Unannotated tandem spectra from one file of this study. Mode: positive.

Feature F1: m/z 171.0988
top [over 70%]: 97.936
high [30 to 70%]: 53.939 98.958 128.058 154.085
mid [10 to 30%]: 93.966
low [up to 10%]: 97.961

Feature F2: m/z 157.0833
top [over 70%]: 52.948 83.929
mid [10 to 30%]: 42.033 56.940 66.942 73.038 94.942
low [up to 10%]: 69.019 84.958 96.935

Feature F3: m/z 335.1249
top [over 70%]: 335.123
mid [10 to 30%]: 88.976 91.054 201.164 303.225
low [up to 10%]: 64.976 89.056 110.961 246.877 289.140

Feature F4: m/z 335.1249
top [over 70%]: 335.126
mid [10 to 30%]: 216.131 258.994
low [up to 10%]: 91.053 128.964 161.103 166.871 193.047 303.128 303.204

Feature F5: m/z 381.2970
top [over 70%]: 381.298
high [30 to 70%]: 264.272
mid [10 to 30%]: 96.938 168.983 217.153 319.147
low [up to 10%]: 90.070 229.076 264.307 333.920

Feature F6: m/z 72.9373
top [over 70%]: 72.937
high [30 to 70%]: 44.050 55.935
mid [10 to 30%]: 41.039 42.033 44.998 45.053 56.050 57.059 70.066

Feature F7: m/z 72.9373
top [over 70%]: 45.034 55.935 72.937
high [30 to 70%]: 41.038 45.046
mid [10 to 30%]: 43.054 46.066
low [up to 10%]: 42.999 43.018 44.048

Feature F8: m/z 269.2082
top [over 70%]: 73.039 179.046
high [30 to 70%]: 64.976 159.080 195.099 269.206
mid [10 to 30%]: 83.082 97.098 233.194 253.020

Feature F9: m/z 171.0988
top [over 70%]: 93.966
high [30 to 70%]: 83.084 84.960 85.062 97.938 100.074 156.092
mid [10 to 30%]: 53.949 94.980 128.060

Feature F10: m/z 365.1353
top [over 70%]: 365.134
mid [10 to 30%]: 82.945 167.051 203.053 228.979 261.049 262.216 304.161 314.750
low [up to 10%]: 252.130

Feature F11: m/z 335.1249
top [over 70%]: 335.122
high [30 to 70%]: 64.977 148.980 149.022
mid [10 to 30%]: 46.064 86.102 237.056 256.872 261.140
low [up to 10%]: 91.062

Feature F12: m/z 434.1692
top [over 70%]: 237.078
mid [10 to 30%]: 163.060 238.076 385.114
low [up to 10%]: 210.874 281.051 297.985 310.797

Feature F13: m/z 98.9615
top [over 70%]: 80.973
mid [10 to 30%]: 56.935
low [up to 10%]: 55.933 70.939

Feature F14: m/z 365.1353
top [over 70%]: 365.136
mid [10 to 30%]: 243.099
low [up to 10%]: 87.982 151.094 203.054 262.213 274.892 297.945 300.914 317.744

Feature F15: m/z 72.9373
top [over 70%]: 55.935
high [30 to 70%]: 72.937
mid [10 to 30%]: 41.040 42.036 43.020 43.054 44.050 45.034 45.053
low [up to 10%]: 58.061

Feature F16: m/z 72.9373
top [over 70%]: 72.937
high [30 to 70%]: 45.034
mid [10 to 30%]: 42.034 43.055 44.050
low [up to 10%]: 41.040 44.149 46.065 53.038 55.934

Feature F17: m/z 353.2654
top [over 70%]: 353.265
high [30 to 70%]: 72.079
mid [10 to 30%]: 73.039 97.100 148.952 241.095 260.795 295.222
low [up to 10%]: 82.075 235.237

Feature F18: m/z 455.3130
top [over 70%]: 455.312
mid [10 to 30%]: 315.153
low [up to 10%]: 102.125 248.139 265.966 329.136 335.253 409.781 410.795 434.989

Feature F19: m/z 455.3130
top [over 70%]: 455.309
mid [10 to 30%]: 309.010
low [up to 10%]: 71.086 88.978 97.063 274.932 318.995 329.176 423.176 423.311

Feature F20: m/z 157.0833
top [over 70%]: 55.055 96.938
high [30 to 70%]: 51.940 52.948 57.071 83.930 94.942
mid [10 to 30%]: 69.031 94.964 112.974

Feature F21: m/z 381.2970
top [over 70%]: 381.297
high [30 to 70%]: 307.148
mid [10 to 30%]: 71.021 198.996 255.155 340.203 361.099
low [up to 10%]: 151.029 167.072 317.204

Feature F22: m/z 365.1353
top [over 70%]: 365.135
mid [10 to 30%]: 185.042
low [up to 10%]: 46.064 64.977 231.057 239.111 243.095 274.800 301.168 307.151

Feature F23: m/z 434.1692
top [over 70%]: 237.079
mid [10 to 30%]: 57.070 163.061 238.081
low [up to 10%]: 92.979 220.935 281.047

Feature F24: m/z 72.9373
top [over 70%]: 72.937
high [30 to 70%]: 45.034 55.935
mid [10 to 30%]: 43.018 44.050 45.053 57.057
low [up to 10%]: 40.202 60.952 71.066

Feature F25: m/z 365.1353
top [over 70%]: 365.134
mid [10 to 30%]: 64.977 80.952 185.040 307.269
low [up to 10%]: 92.981 203.051 240.232 243.096 261.185

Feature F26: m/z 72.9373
top [over 70%]: 45.034 55.936 72.938
high [30 to 70%]: 43.018 44.049 45.053
mid [10 to 30%]: 41.038 43.034
low [up to 10%]: 46.065 58.063

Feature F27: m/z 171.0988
top [over 70%]: 57.934 96.937 97.937
high [30 to 70%]: 43.017 98.092
mid [10 to 30%]: 97.960 141.072
low [up to 10%]: 96.983

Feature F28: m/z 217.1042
top [over 70%]: 80.947 167.858 217.107
high [30 to 70%]: 45.034 140.868 170.969 184.861
mid [10 to 30%]: 126.916 156.866 168.859

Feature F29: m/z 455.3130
top [over 70%]: 455.311
mid [10 to 30%]: 106.050
low [up to 10%]: 248.898 296.042 309.917 315.155 363.782 364.785 424.918 425.191

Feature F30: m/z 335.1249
top [over 70%]: 335.122
high [30 to 70%]: 90.976 150.054 200.797 228.982 284.931
mid [10 to 30%]: 109.099 258.995
low [up to 10%]: 265.088 279.960

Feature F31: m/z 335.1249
top [over 70%]: 335.123
mid [10 to 30%]: 64.977 100.111 188.921 219.008 258.992
low [up to 10%]: 215.005 228.914 303.235 317.237

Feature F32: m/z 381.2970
top [over 70%]: 71.084 83.059 135.001
high [30 to 70%]: 200.865 321.163
mid [10 to 30%]: 90.973 233.110
low [up to 10%]: 294.856

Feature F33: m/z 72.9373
top [over 70%]: 72.937
high [30 to 70%]: 55.934
mid [10 to 30%]: 43.018 43.038 44.997 45.034
low [up to 10%]: 44.050 55.017 56.049 57.058

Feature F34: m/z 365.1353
top [over 70%]: 365.133
mid [10 to 30%]: 126.052 234.007 240.222
low [up to 10%]: 64.976 123.079 181.078 243.097 254.049 319.074

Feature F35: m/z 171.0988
top [over 70%]: 93.966 97.939 109.044
high [30 to 70%]: 96.938

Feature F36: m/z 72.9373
top [over 70%]: 72.937
high [30 to 70%]: 43.018 55.935
mid [10 to 30%]: 41.038
low [up to 10%]: 42.035 44.049 45.033 45.052 70.065

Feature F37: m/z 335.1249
top [over 70%]: 335.124
mid [10 to 30%]: 89.059 90.976 121.063 149.094 289.102
low [up to 10%]: 91.053 189.010 231.091 248.044

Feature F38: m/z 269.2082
top [over 70%]: 64.978 69.071 269.210
high [30 to 70%]: 57.071 121.060 155.119 177.164 209.116
mid [10 to 30%]: 73.038 252.235

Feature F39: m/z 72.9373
top [over 70%]: 55.935 72.937
high [30 to 70%]: 42.034 45.034
low [up to 10%]: 43.356 44.047 56.964

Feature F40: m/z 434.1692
top [over 70%]: 237.078
mid [10 to 30%]: 163.060 238.080
low [up to 10%]: 57.071 86.106 281.048 282.053

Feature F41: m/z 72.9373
top [over 70%]: 55.935 72.937
high [30 to 70%]: 44.050 45.034
mid [10 to 30%]: 45.015 56.049 57.059 58.065
low [up to 10%]: 42.033 43.054

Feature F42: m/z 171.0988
top [over 70%]: 113.061 126.975
high [30 to 70%]: 56.966 96.936 97.936 128.059
mid [10 to 30%]: 67.932 126.879
low [up to 10%]: 73.040 127.018

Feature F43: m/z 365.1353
top [over 70%]: 365.135
mid [10 to 30%]: 90.976 262.212
low [up to 10%]: 74.094 92.982 157.144 160.967 301.853 305.849 319.146

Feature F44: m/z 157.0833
top [over 70%]: 96.939
high [30 to 70%]: 52.948 61.040 128.092
mid [10 to 30%]: 55.056 83.928 94.945 98.059 129.068
low [up to 10%]: 50.952

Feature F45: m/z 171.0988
top [over 70%]: 85.943 96.939
high [30 to 70%]: 68.983 95.973
mid [10 to 30%]: 72.043 73.061 78.950 91.056 94.927 117.057

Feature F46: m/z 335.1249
top [over 70%]: 335.122
mid [10 to 30%]: 149.040 266.982 277.140 279.065 289.129
low [up to 10%]: 91.056 220.933 232.226 304.185

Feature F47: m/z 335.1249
top [over 70%]: 335.122
high [30 to 70%]: 194.933
mid [10 to 30%]: 91.053 228.981 258.993 267.096 267.265 277.063 303.137
low [up to 10%]: 277.110

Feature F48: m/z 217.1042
top [over 70%]: 80.948 140.874 217.107
high [30 to 70%]: 55.935 67.935 156.867 172.991 184.862 189.057
mid [10 to 30%]: 84.936

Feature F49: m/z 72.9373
top [over 70%]: 55.935 72.937
high [30 to 70%]: 45.034
mid [10 to 30%]: 42.033 43.017 44.049 57.032 57.054
low [up to 10%]: 41.038

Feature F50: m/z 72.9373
top [over 70%]: 72.937
high [30 to 70%]: 45.034 55.935
mid [10 to 30%]: 41.038 44.050 57.034
low [up to 10%]: 44.013 45.052 55.056 55.542

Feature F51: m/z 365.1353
top [over 70%]: 365.134
mid [10 to 30%]: 90.978 126.053 180.098 193.087 258.831 300.851
low [up to 10%]: 203.050 240.228 243.094

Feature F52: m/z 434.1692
top [over 70%]: 237.079
mid [10 to 30%]: 163.059 238.083

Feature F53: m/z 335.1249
top [over 70%]: 335.124
high [30 to 70%]: 228.982 303.151
mid [10 to 30%]: 46.064 121.030 125.019 273.148 273.780 290.075 303.230

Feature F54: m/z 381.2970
top [over 70%]: 381.299
high [30 to 70%]: 58.961 73.038 349.203
mid [10 to 30%]: 87.042 95.021 142.937 194.078 263.164 306.209

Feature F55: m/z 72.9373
top [over 70%]: 72.938
high [30 to 70%]: 45.034 55.934
mid [10 to 30%]: 42.033 44.997 45.017 45.053
low [up to 10%]: 43.018 43.054 44.050

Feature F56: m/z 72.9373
top [over 70%]: 72.938
high [30 to 70%]: 55.935
mid [10 to 30%]: 45.034
low [up to 10%]: 42.035 43.054 44.015 44.050 45.054 45.483 56.051

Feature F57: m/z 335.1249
top [over 70%]: 335.125
mid [10 to 30%]: 91.053 173.050 199.107 199.128 205.018 289.004 303.209
low [up to 10%]: 46.065 317.208

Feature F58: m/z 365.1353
top [over 70%]: 365.134
mid [10 to 30%]: 243.093
low [up to 10%]: 64.977 185.042 196.118 203.059 253.927 262.209 304.256 347.797

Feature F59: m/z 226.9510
top [over 70%]: 90.977
high [30 to 70%]: 167.019
mid [10 to 30%]: 165.001
low [up to 10%]: 72.936 197.025

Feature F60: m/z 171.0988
top [over 70%]: 52.948
high [30 to 70%]: 55.053 61.039 69.067
mid [10 to 30%]: 94.974

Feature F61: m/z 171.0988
top [over 70%]: 112.096 143.079
high [30 to 70%]: 68.933 94.974 96.936
mid [10 to 30%]: 126.871
low [up to 10%]: 111.079

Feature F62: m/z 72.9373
top [over 70%]: 55.935 72.938
high [30 to 70%]: 45.034
mid [10 to 30%]: 43.018 44.050
low [up to 10%]: 45.055 46.065 57.056

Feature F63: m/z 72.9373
top [over 70%]: 72.937
high [30 to 70%]: 55.935
mid [10 to 30%]: 43.019 44.050 45.034
low [up to 10%]: 57.052

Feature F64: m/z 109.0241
top [over 70%]: 46.988
high [30 to 70%]: 59.008 76.998
low [up to 10%]: 44.992 45.034 56.992 62.983 79.013

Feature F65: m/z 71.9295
top [over 70%]: 55.934 71.929
high [30 to 70%]: 44.050 55.957
mid [10 to 30%]: 42.034 56.050 57.057

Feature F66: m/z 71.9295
top [over 70%]: 55.935 71.930
mid [10 to 30%]: 44.050 55.957
low [up to 10%]: 42.033

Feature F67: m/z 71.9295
top [over 70%]: 71.929
high [30 to 70%]: 55.935
mid [10 to 30%]: 44.051
low [up to 10%]: 42.034 55.957 56.050 57.058

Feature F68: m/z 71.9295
top [over 70%]: 55.935 71.930
mid [10 to 30%]: 44.050
low [up to 10%]: 42.034 55.956 56.050 57.058

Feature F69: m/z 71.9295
top [over 70%]: 55.935 71.930
mid [10 to 30%]: 42.035 44.050
low [up to 10%]: 55.957

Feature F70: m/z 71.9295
top [over 70%]: 55.935 71.930
mid [10 to 30%]: 44.050
low [up to 10%]: 42.034 55.957 57.057 70.066

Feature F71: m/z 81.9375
top [over 70%]: 49.987 55.935
mid [10 to 30%]: 40.990 61.999

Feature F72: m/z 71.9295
top [over 70%]: 55.935 71.930
low [up to 10%]: 42.035 44.051 55.957 56.050

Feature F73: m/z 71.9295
top [over 70%]: 55.935 71.930
mid [10 to 30%]: 42.034 44.050
low [up to 10%]: 55.957 56.050 57.057

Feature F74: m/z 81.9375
top [over 70%]: 54.034
mid [10 to 30%]: 40.987 41.040 79.942

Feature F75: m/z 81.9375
top [over 70%]: 54.035
high [30 to 70%]: 40.987 42.035 67.043 67.950
mid [10 to 30%]: 54.948
low [up to 10%]: 54.057

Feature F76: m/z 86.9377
top [over 70%]: 69.934 70.941
mid [10 to 30%]: 56.942
low [up to 10%]: 42.965 43.019 53.939 55.935

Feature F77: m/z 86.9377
top [over 70%]: 69.934 70.942
high [30 to 70%]: 56.942
mid [10 to 30%]: 42.966 53.939 55.933
low [up to 10%]: 40.969 70.066 86.937

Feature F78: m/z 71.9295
top [over 70%]: 55.935 71.930
high [30 to 70%]: 44.050
low [up to 10%]: 42.035 55.054 55.957 57.056

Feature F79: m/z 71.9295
top [over 70%]: 71.929
high [30 to 70%]: 55.935
mid [10 to 30%]: 42.035 44.050 55.957
low [up to 10%]: 43.055 44.005 55.054 57.057

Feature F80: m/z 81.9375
top [over 70%]: 55.053 67.041
high [30 to 70%]: 49.986 53.940 54.948
mid [10 to 30%]: 55.084 55.934

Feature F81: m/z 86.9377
top [over 70%]: 69.934
high [30 to 70%]: 70.941
mid [10 to 30%]: 56.943
low [up to 10%]: 40.970 41.957 42.967 53.937 58.961 86.937

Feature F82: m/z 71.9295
top [over 70%]: 71.930
high [30 to 70%]: 55.935
mid [10 to 30%]: 42.034 44.050 55.957
low [up to 10%]: 43.454 56.049

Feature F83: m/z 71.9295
top [over 70%]: 71.930
high [30 to 70%]: 55.935
mid [10 to 30%]: 42.034 44.050 55.957 57.058
low [up to 10%]: 43.044 55.054 56.049 70.065

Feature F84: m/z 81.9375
top [over 70%]: 55.934

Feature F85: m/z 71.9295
top [over 70%]: 55.935 71.929
high [30 to 70%]: 42.035 44.050
mid [10 to 30%]: 55.957 56.050
low [up to 10%]: 43.953 55.055 57.058 70.064

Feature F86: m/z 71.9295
top [over 70%]: 71.930
high [30 to 70%]: 55.934
mid [10 to 30%]: 42.034 44.050 56.050 57.057
low [up to 10%]: 53.039 55.958

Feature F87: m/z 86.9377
top [over 70%]: 69.934
high [30 to 70%]: 70.942
mid [10 to 30%]: 42.966 53.940 55.935 56.942 86.936
low [up to 10%]: 44.990 57.941 68.982

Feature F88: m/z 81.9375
top [over 70%]: 66.046
mid [10 to 30%]: 40.988 54.945
low [up to 10%]: 66.069

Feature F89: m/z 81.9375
top [over 70%]: 55.935
high [30 to 70%]: 54.946
mid [10 to 30%]: 41.038 53.036

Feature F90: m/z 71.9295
top [over 70%]: 44.050 55.935
high [30 to 70%]: 42.034 71.930
low [up to 10%]: 55.956 56.049 57.058

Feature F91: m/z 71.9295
top [over 70%]: 42.034 55.935 71.929
high [30 to 70%]: 44.050 57.058
mid [10 to 30%]: 55.953 70.065
low [up to 10%]: 41.469 56.050

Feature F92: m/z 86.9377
top [over 70%]: 69.934 70.941
mid [10 to 30%]: 53.939 55.935 56.943 86.937
low [up to 10%]: 43.013 56.962 58.941 58.958

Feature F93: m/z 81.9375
top [over 70%]: 67.951
high [30 to 70%]: 55.934

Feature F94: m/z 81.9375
top [over 70%]: 40.988 54.035 55.935
high [30 to 70%]: 67.040 81.936
mid [10 to 30%]: 79.942
low [up to 10%]: 54.062

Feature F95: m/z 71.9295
top [over 70%]: 55.934 71.929
high [30 to 70%]: 42.034 44.050
mid [10 to 30%]: 56.049 57.058 70.065
low [up to 10%]: 55.956

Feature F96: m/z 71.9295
top [over 70%]: 55.934 71.929
high [30 to 70%]: 44.050 56.050
mid [10 to 30%]: 42.034 57.058
low [up to 10%]: 40.020 43.953 53.038

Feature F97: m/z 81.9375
top [over 70%]: 55.934
high [30 to 70%]: 54.947
mid [10 to 30%]: 40.057

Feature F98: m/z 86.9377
top [over 70%]: 69.934 70.942
high [30 to 70%]: 53.940
mid [10 to 30%]: 55.934 56.941 57.057 57.933 72.046
low [up to 10%]: 43.017

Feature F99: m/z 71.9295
top [over 70%]: 55.935 71.930
high [30 to 70%]: 42.034
mid [10 to 30%]: 57.058
low [up to 10%]: 44.050 56.051 70.064

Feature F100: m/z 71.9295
top [over 70%]: 71.930
high [30 to 70%]: 42.034 44.050 55.935
mid [10 to 30%]: 55.957
low [up to 10%]: 55.054 56.050 57.057

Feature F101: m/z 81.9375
top [over 70%]: 41.040 55.936
mid [10 to 30%]: 54.924
low [up to 10%]: 41.063 54.024

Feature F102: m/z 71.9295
top [over 70%]: 44.050 55.935 71.929
high [30 to 70%]: 42.034
mid [10 to 30%]: 57.057
low [up to 10%]: 55.053 55.963 56.050 70.064

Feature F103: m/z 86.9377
top [over 70%]: 69.934 70.941
high [30 to 70%]: 53.940
mid [10 to 30%]: 56.944 58.065 58.961 72.935
low [up to 10%]: 56.935

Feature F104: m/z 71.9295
top [over 70%]: 55.935 71.929
high [30 to 70%]: 42.034 44.051
mid [10 to 30%]: 43.041 55.956 56.050 57.057 70.066
low [up to 10%]: 44.336

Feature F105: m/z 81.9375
top [over 70%]: 40.988 41.039 54.948
high [30 to 70%]: 79.940 81.936
low [up to 10%]: 41.013

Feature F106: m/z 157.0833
top [over 70%]: 52.948 83.932 96.937 128.105 138.949
high [30 to 70%]: 56.942 92.965 94.945 94.964 138.960

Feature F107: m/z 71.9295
top [over 70%]: 42.034 44.050
high [30 to 70%]: 55.935 71.929
mid [10 to 30%]: 55.054 57.057 70.067
low [up to 10%]: 44.013 45.034 55.956

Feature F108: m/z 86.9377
top [over 70%]: 69.934
high [30 to 70%]: 70.942
mid [10 to 30%]: 41.039 42.967 53.939 55.936 69.958
low [up to 10%]: 44.993 57.932 58.940

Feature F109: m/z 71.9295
top [over 70%]: 55.935 71.929
high [30 to 70%]: 42.034 55.054
mid [10 to 30%]: 44.049 55.956 56.049 57.058 70.065

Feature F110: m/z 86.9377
top [over 70%]: 69.934 70.942
high [30 to 70%]: 43.018
mid [10 to 30%]: 55.933 56.942 57.933 86.935

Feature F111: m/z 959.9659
top [over 70%]: 959.965
mid [10 to 30%]: 924.102

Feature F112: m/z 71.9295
top [over 70%]: 55.935 71.929
high [30 to 70%]: 42.034 44.050
mid [10 to 30%]: 55.055 56.049 57.056 70.065
low [up to 10%]: 55.957

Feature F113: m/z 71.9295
top [over 70%]: 42.034 44.050 55.935 71.929
high [30 to 70%]: 57.058
mid [10 to 30%]: 55.055 55.957 70.065
low [up to 10%]: 43.952

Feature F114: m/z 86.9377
top [over 70%]: 69.934
high [30 to 70%]: 70.942
mid [10 to 30%]: 41.040 44.997 55.934 58.939
low [up to 10%]: 40.969 42.965 57.058 58.954

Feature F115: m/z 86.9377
top [over 70%]: 69.935
mid [10 to 30%]: 56.942 70.942
low [up to 10%]: 43.018 70.064

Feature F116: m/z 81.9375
top [over 70%]: 41.005 67.042
mid [10 to 30%]: 55.053 55.934
low [up to 10%]: 41.026

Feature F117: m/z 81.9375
top [over 70%]: 42.042 54.945 81.936

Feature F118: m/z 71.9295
top [over 70%]: 42.034 55.935 71.929
mid [10 to 30%]: 43.954 44.051 55.957 70.067
low [up to 10%]: 56.051 57.058

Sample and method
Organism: Homo sapiens
Mass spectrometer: 6545 Q-TOF LC/MS
Study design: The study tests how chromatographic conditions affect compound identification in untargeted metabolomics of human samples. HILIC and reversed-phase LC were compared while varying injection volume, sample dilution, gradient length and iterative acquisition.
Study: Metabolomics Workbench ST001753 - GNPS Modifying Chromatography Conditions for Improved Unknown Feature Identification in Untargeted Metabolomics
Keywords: GNPS
